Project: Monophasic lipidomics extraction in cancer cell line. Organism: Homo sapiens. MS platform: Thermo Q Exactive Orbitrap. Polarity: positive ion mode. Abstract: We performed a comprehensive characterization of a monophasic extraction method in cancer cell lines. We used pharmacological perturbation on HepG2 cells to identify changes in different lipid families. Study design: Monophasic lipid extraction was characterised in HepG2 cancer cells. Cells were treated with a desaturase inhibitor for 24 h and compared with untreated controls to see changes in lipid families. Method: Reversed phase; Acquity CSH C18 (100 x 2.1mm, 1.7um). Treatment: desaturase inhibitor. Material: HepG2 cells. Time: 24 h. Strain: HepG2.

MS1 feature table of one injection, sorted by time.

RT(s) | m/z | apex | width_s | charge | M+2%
406 | 1036.399 | 3.6e5 | 5 | 1 | -
406 | 1051.489 | 2.3e5 | 6 | 1 | -
406 | 704.022 | 2.0e5 | 8 | - | -
406 | 1156.360 | 1.9e5 | 5 | 1 | -
406 | 876.559 | 3.4e6 | 6 | 1 | -
406 | 931.530 | 3.4e6 | 6 | 1 | 17
406 | 881.515 | 1.7e6 | 6 | 1 | -
406 | 649.519 | 1.7e6 | 6 | 1 | 15
406 | 909.548 | 1.1e6 | 6 | 1 | -
406 | 599.503 | 1.1e6 | 6 | 1 | 10
406 | 859.532 | 6.8e5 | 6 | - | -
406 | 1073.470 | 4.7e5 | 5 | 1 | 20
406 | 1064.396 | 4.0e5 | 10 | - | -
406 | 947.502 | 3.8e5 | 6 | 1 | -
406 | 903.497 | 3.5e5 | 5 | 1 | -
406 | 780.517 | 2.5e5 | 4 | 1 | -
406 | 1058.383 | 2.2e5 | 7 | 1 | -
406 | 1023.455 | 1.9e5 | 6 | 1 | -
406 | 938.423 | 1.9e5 | 4 | - | -
407 | 944.437 | 3.5e5 | 14 | - | -
407 | 705.009 | 2.5e5 | 5 | - | -
408 | 846.463 | 9.1e5 | 13 | 1 | 16
408 | 363.289 | 3.8e5 | 7 | 1 | -
409 | 880.584 | 3.5e6 | 4 | 1 | 18
409 | 816.574 | 2.2e6 | 7 | 1 | 15
409 | 821.529 | 1.2e6 | 7 | 1 | -
409 | 886.652 | 9.7e5 | 5 | 1 | 17
409 | 367.268 | 5.2e5 | 174 | - | -
409 | 799.547 | 4.4e5 | 7 | 1 | 15
409 | 339.289 | 4.3e5 | 9 | 1 | -
409 | 1183.731 | 3.3e5 | 4 | 1 | 22
409 | 900.668 | 3.0e5 | 6 | 1 | -
409 | 860.637 | 2.5e5 | 13 | 1 | -
409 | 868.449 | 2.3e5 | 5 | 1 | -
409 | 1140.390 | 2.1e5 | 5 | 1 | -
409 | 945.442 | 1.9e5 | 10 | - | -
409 | 852.475 | 1.8e6 | 5 | 1 | 18
409 | 758.497 | 1.7e6 | 5 | 1 | 12
409 | 380.280 | 7.2e5 | 172 | - | -
409 | 950.453 | 4.5e5 | 5 | 1 | 19
409 | 1042.414 | 4.4e5 | 8 | 1 | 17
409 | 780.482 | 3.2e5 | 6 | 1 | -
409 | 1162.372 | 3.1e5 | 7 | 1 | 18
409 | 714.550 | 2.4e5 | 5 | 1 | -
409 | 1184.354 | 2.3e5 | 8 | 1 | -
410 | 972.434 | 8.3e5 | 5 | 1 | 16
410 | 722.531 | 2.4e5 | 5 | - | -
410 | 1065.400 | 2.1e5 | 12 | - | -
410 | 758.471 | 8.2e5 | 4 | 1 | -
410 | 686.476 | 5.7e5 | 5 | 1 | -
410 | 878.431 | 2.9e5 | 4 | 1 | -
410 | 281.165 | 2.7e5 | 317 | - | -
411 | 594.486 | 4.9e5 | 5 | 1 | -
411 | 381.283 | 2.0e5 | 171 | - | -
412 | 776.519 | 4.1e5 | 6 | 1 | -
412 | 960.592 | 3.5e5 | 4 | 1 | -
412 | 864.603 | 2.7e5 | 4 | 1 | -
412 | 880.633 | 2.5e5 | 4 | 1 | -
412 | 381.315 | 2.3e5 | 3 | - | -
412 | 874.492 | 2.1e5 | 10 | 1 | -
412 | 382.323 | 1.9e5 | 3 | - | -
412 | 365.320 | 5.4e5 | 5 | 1 | -
412 | 911.561 | 2.7e5 | 5 | - | -
412 | 734.570 | 1.9e5 | 2 | 1 | -
413 | 636.459 | 6.4e5 | 5 | 1 | -
413 | 998.451 | 3.6e5 | 8 | - | -
414 | 748.547 | 2.9e6 | 6 | 1 | 13
414 | 689.560 | 2.6e6 | 6 | 1 | -
414 | 1155.742 | 4.8e5 | 5 | 1 | 21
414 | 490.461 | 4.6e5 | 5 | 1 | -
414 | 595.577 | 4.0e5 | 4 | 1 | -
414 | 699.542 | 3.9e5 | 5 | 1 | -
414 | 797.516 | 3.4e5 | 6 | 1 | -
414 | 878.493 | 1.0e6 | 7 | 1 | -
414 | 790.558 | 7.0e5 | 13 | 1 | -
414 | 508.472 | 6.5e5 | 4 | 1 | -
414 | 872.480 | 6.2e5 | 15 | - | -
414 | 1023.454 | 6.0e5 | 5 | 1 | 17
414 | 1154.748 | 4.1e5 | 4 | - | -
414 | 1093.433 | 3.5e5 | 4 | 1 | -
414 | 730.624 | 2.9e5 | 3 | - | -
414 | 730.450 | 2.8e5 | 5 | - | -
415 | 859.532 | 5.1e6 | 4 | 1 | 15
415 | 856.509 | 3.6e6 | 7 | - | -
415 | 903.496 | 1.4e6 | 5 | 1 | 15
415 | 784.514 | 1.0e6 | 5 | 1 | 12
415 | 897.487 | 8.7e5 | 4 | 1 | 23
415 | 1001.473 | 6.0e5 | 4 | 1 | -
415 | 946.637 | 4.1e5 | 4 | 1 | -
415 | 796.514 | 2.8e5 | 20 | - | -
415 | 805.642 | 2.8e5 | 4 | 1 | -
415 | 762.572 | 2.5e5 | 4 | 1 | -
415 | 823.532 | 2.4e5 | 7 | - | -
415 | 1121.432 | 2.4e5 | 3 | - | -
415 | 1191.408 | 2.0e5 | 4 | 1 | -
415 | 726.503 | 3.4e6 | 6 | 1 | -
415 | 1197.294 | 6.1e5 | 4 | - | -
415 | 791.626 | 4.5e5 | 5 | 1 | -
415 | 742.478 | 4.4e5 | 6 | 1 | -
415 | 1197.070 | 3.3e5 | 4 | 3 | -
415 | 1068.428 | 3.2e5 | 7 | - | -
415 | 976.468 | 2.0e5 | 7 | - | -
415 | 919.470 | 2.0e5 | 4 | - | -
416 | 672.541 | 2.1e6 | 5 | 1 | 10
416 | 724.489 | 3.1e5 | 5 | 1 | -
416 | 1197.182 | 2.5e5 | 7 | 3 | -
416 | 779.539 | 2.2e5 | 4 | - | -
416 | 759.645 | 5.1e5 | 5 | 1 | -
416 | 1197.625 | 4.3e5 | 5 | - | -
416 | 654.530 | 3.8e5 | 5 | 1 | -
416 | 1197.960 | 3.5e5 | 4 | - | -
417 | 842.567 | 7.1e5 | 4 | 1 | -
417 | 534.416 | 2.4e5 | 8 | 1 | -
417 | 812.482 | 2.3e5 | 6 | 1 | -
418 | 712.490 | 3.0e6 | 5 | 1 | 16
418 | 812.521 | 1.5e6 | 5 | 1 | 13
418 | 784.485 | 1.3e6 | 4 | 1 | 15
418 | 826.543 | 1.2e6 | 8 | 1 | -
418 | 904.449 | 3.2e5 | 5 | 1 | -
418 | 764.553 | 1.9e5 | 5 | - | -
419 | 366.264 | 2.2e6 | 171 | - | -
419 | 549.488 | 7.7e5 | 18 | 1 | -
419 | 774.566 | 7.7e5 | 9 | 1 | -
419 | 531.408 | 2.1e5 | 6 | - | -
419 | 716.522 | 1.6e6 | 23 | 1 | -
419 | 411.362 | 6.9e5 | 4 | 1 | -
419 | 393.351 | 4.2e5 | 4 | 1 | -
419 | 972.652 | 3.7e5 | 6 | 1 | -
419 | 914.574 | 3.3e5 | 6 | 1 | -
419 | 945.485 | 2.2e5 | 7 | 1 | -
420 | 885.548 | 5.3e6 | 6 | 1 | 17
420 | 929.512 | 1.8e6 | 6 | 1 | -
420 | 923.503 | 1.2e6 | 6 | 1 | 19
420 | 1049.472 | 7.5e5 | 6 | 1 | 18
420 | 1027.491 | 6.1e5 | 6 | 1 | -
420 | 798.563 | 5.4e5 | 4 | 1 | -
420 | 750.561 | 4.1e5 | 4 | 1 | -
420 | 1119.451 | 3.7e5 | 6 | 1 | -
420 | 809.574 | 3.4e5 | 5 | - | -
421 | 841.578 | 2.3e5 | 7 | - | -
421 | 1138.754 | 3.2e6 | 4 | 1 | 32
421 | 662.476 | 3.1e6 | 6 | 1 | 11
421 | 736.547 | 4.9e5 | 6 | 1 | -
421 | 684.458 | 4.0e5 | 4 | 1 | -
421 | 1165.765 | 3.7e5 | 4 | 1 | -
421 | 826.594 | 2.7e5 | 5 | - | -
421 | 300.145 | 2.5e5 | 399 | - | -
421 | 1090.413 | 2.2e5 | 17 | - | -
421 | 730.033 | 2.1e5 | 5 | - | -
421 | 845.529 | 2.0e5 | 6 | 1 | -
422 | 929.591 | 7.8e5 | 6 | - | -
422 | 768.495 | 4.2e5 | 6 | - | -
422 | 817.642 | 3.7e5 | 7 | 1 | -
422 | 738.531 | 2.8e5 | 7 | - | -
423 | 711.541 | 2.2e6 | 5 | 1 | 13
423 | 843.597 | 4.7e5 | 6 | 1 | -
423 | 1062.418 | 2.6e5 | 8 | 1 | -
423 | 923.458 | 2.5e5 | 5 | - | -
423 | 831.655 | 2.1e5 | 6 | 1 | -
423 | 752.518 | 3.7e6 | 6 | 1 | -
423 | 850.496 | 1.5e6 | 9 | 1 | 7
423 | 506.493 | 3.3e5 | 7 | 1 | -
423 | 864.639 | 2.6e5 | 4 | 1 | -
423 | 788.589 | 2.2e5 | 5 | - | -
423 | 802.592 | 1.9e5 | 5 | - | -
423 | 928.590 | 1.4e6 | 6 | - | -
423 | 750.505 | 6.2e5 | 5 | 1 | -
423 | 944.595 | 3.4e5 | 4 | 1 | -
423 | 930.596 | 3.1e5 | 6 | 1 | -
423 | 970.453 | 2.3e5 | 18 | - | -
424 | 852.559 | 5.2e6 | 8 | 1 | -
424 | 806.494 | 3.0e6 | 5 | 1 | -
424 | 721.585 | 1.1e6 | 4 | 1 | 12
424 | 828.475 | 7.6e5 | 5 | 1 | -
424 | 933.545 | 4.5e5 | 6 | 1 | 23
424 | 662.511 | 3.5e5 | 4 | 1 | -
424 | 651.534 | 2.8e5 | 6 | 1 | -
424 | 926.454 | 2.6e5 | 4 | 1 | -
424 | 911.565 | 2.2e5 | 6 | - | -
425 | 575.503 | 2.9e6 | 6 | 1 | 8
425 | 857.513 | 2.7e6 | 16 | 1 | -
425 | 873.484 | 4.7e5 | 16 | - | -
425 | 948.434 | 3.9e5 | 5 | 1 | -
425 | 822.468 | 3.5e5 | 4 | 1 | -
425 | 999.454 | 2.6e5 | 8 | 1 | -
425 | 880.499 | 2.4e5 | 6 | - | -
426 | 698.557 | 5.7e5 | 5 | 1 | -
426 | 854.431 | 2.6e5 | 5 | 1 | -
426 | 977.472 | 2.2e5 | 11 | 1 | -
426 | 484.472 | 5.3e5 | 5 | 1 | -
427 | 848.607 | 6.9e5 | 5 | 1 | -
427 | 870.589 | 2.9e5 | 4 | - | -
428 | 756.480 | 4.1e6 | 7 | 1 | 11
428 | 864.559 | 2.1e6 | 5 | 1 | 13
428 | 714.501 | 1.7e6 | 7 | 1 | -
428 | 747.600 | 1.3e6 | 5 | 1 | 14
428 | 778.460 | 9.4e5 | 7 | 1 | -
428 | 869.514 | 9.0e5 | 5 | 1 | -
428 | 882.599 | 7.6e5 | 4 | 1 | 15
428 | 824.481 | 6.6e5 | 5 | - | -
